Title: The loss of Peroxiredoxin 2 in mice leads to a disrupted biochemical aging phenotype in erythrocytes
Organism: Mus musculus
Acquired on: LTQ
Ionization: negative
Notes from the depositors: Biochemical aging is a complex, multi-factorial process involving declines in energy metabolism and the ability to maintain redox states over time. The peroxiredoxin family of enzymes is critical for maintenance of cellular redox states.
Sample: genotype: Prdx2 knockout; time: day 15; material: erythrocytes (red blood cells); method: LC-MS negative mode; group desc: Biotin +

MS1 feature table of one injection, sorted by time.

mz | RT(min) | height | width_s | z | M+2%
110.3 | 6.15 | 2.6e3 | 3 | - | -
236.3 | 6.15 | 1.6e3 | 7 | - | -
672.7 | 6.15 | 1.5e3 | 3 | - | -
298.4 | 6.15 | 1.0e4 | 4 | - | -
373.5 | 6.15 | 1.0e4 | 9 | - | -
660.0 | 6.15 | 5.5e3 | 3 | - | -
374.3 | 6.15 | 5.2e3 | 3 | - | -
393.1 | 6.15 | 5.1e3 | 4 | - | -
310.6 | 6.15 | 4.8e3 | 9 | - | -
709.4 | 6.15 | 4.6e3 | 3 | - | -
203.2 | 6.15 | 4.2e3 | 13 | - | -
412.6 | 6.15 | 3.9e3 | 8 | - | -
609.2 | 6.15 | 3.1e3 | 4 | - | -
414.4 | 6.15 | 3.1e3 | 5 | - | -
537.2 | 6.15 | 2.9e3 | 5 | - | -
628.6 | 6.15 | 2.9e3 | 6 | - | -
780.2 | 6.15 | 2.9e3 | 3 | - | -
692.5 | 6.15 | 2.9e3 | 5 | - | -
933.8 | 6.15 | 2.3e3 | 3 | - | -
690.2 | 6.16 | 5.5e3 | 2 | - | -
863.8 | 6.16 | 5.2e3 | 5 | - | -
193.2 | 6.16 | 4.9e3 | 5 | - | -
716.7 | 6.16 | 4.7e3 | 5 | - | -
188.2 | 6.16 | 4.3e3 | 45 | - | -
737.2 | 6.16 | 3.3e3 | 6 | - | -
903.6 | 6.16 | 3.2e3 | 4 | - | -
456.6 | 6.16 | 3.1e3 | 8 | - | -
842.1 | 6.16 | 2.9e3 | 13 | - | -
422.2 | 6.16 | 2.9e3 | 3 | - | -
509.0 | 6.16 | 2.8e3 | 8 | - | -
918.2 | 6.16 | 2.7e3 | 4 | - | -
387.4 | 6.16 | 2.3e3 | 4 | - | -
536.7 | 6.16 | 2.3e3 | 8 | - | -
427.4 | 6.16 | 2.3e3 | 5 | - | -
218.1 | 6.16 | 1.5e3 | 3 | - | -
594.9 | 6.17 | 7.0e3 | 4 | - | -
341.3 | 6.17 | 5.9e3 | 4 | - | -
251.4 | 6.17 | 3.5e3 | 3 | - | -
352.4 | 6.17 | 3.5e3 | 4 | - | -
360.4 | 6.17 | 3.1e3 | 9 | - | -
